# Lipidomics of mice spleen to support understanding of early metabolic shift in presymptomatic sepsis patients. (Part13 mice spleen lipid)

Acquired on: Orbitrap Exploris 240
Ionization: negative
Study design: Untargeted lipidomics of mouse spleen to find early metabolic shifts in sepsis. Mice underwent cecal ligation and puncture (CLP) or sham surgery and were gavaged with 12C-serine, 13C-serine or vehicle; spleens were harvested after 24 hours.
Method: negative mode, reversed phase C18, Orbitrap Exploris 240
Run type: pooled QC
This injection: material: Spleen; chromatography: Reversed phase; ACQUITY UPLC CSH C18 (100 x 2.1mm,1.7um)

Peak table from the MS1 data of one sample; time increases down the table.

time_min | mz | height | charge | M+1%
0.54 | 207.837 | 1.3e6 | - | -
0.54 | 205.840 | 1.3e6 | - | -
0.54 | 219.845 | 1.1e6 | - | -
0.54 | 257.819 | 8.3e5 | - | -
0.54 | 255.822 | 7.9e5 | - | -
0.54 | 221.842 | 7.5e5 | - | -
0.54 | 209.834 | 4.6e5 | - | -
0.54 | 215.868 | 2.9e5 | - | -
0.54 | 259.816 | 2.6e5 | - | -
0.55 | 228.846 | 6.7e5 | - | -
0.55 | 242.898 | 5.6e5 | - | -
0.55 | 230.843 | 4.7e5 | - | -
0.55 | 244.895 | 4.3e5 | - | -
0.56 | 267.073 | 2.8e5 | - | -
0.62 | 282.989 | 1.0e6 | - | -
0.62 | 493.242 | 2.9e5 | - | -
0.62 | 301.914 | 2.5e5 | - | -
0.63 | 300.999 | 3.9e5 | - | -
0.64 | 329.927 | 1.3e6 | 1 | 19
0.64 | 479.030 | 7.2e5 | 1 | 35
0.64 | 225.008 | 6.4e5 | - | -
0.64 | 339.955 | 5.3e5 | 1 | 20
0.64 | 228.960 | 5.2e5 | - | -
0.64 | 403.031 | 4.9e5 | 1 | 23
0.64 | 242.943 | 4.3e5 | - | -
0.64 | 342.992 | 4.1e5 | 1 | 28
0.64 | 451.016 | 3.7e5 | 1 | 36
0.64 | 230.957 | 3.3e5 | - | -
0.64 | 461.977 | 3.1e5 | 1 | 29
0.64 | 433.024 | 2.9e5 | 1 | 30
0.64 | 355.009 | 2.7e5 | 1 | 19
0.64 | 507.983 | 2.6e5 | - | -
0.64 | 325.017 | 2.6e5 | - | -
0.64 | 431.985 | 2.5e5 | 1 | 30
0.64 | 497.954 | 2.5e5 | - | -
0.65 | 535.996 | 1.3e6 | 1 | 43
0.65 | 384.000 | 9.8e5 | 1 | 27
0.65 | 375.932 | 9.1e5 | 1 | 18
0.65 | 459.998 | 8.7e5 | 1 | 39
0.65 | 224.027 | 8.5e5 | - | -
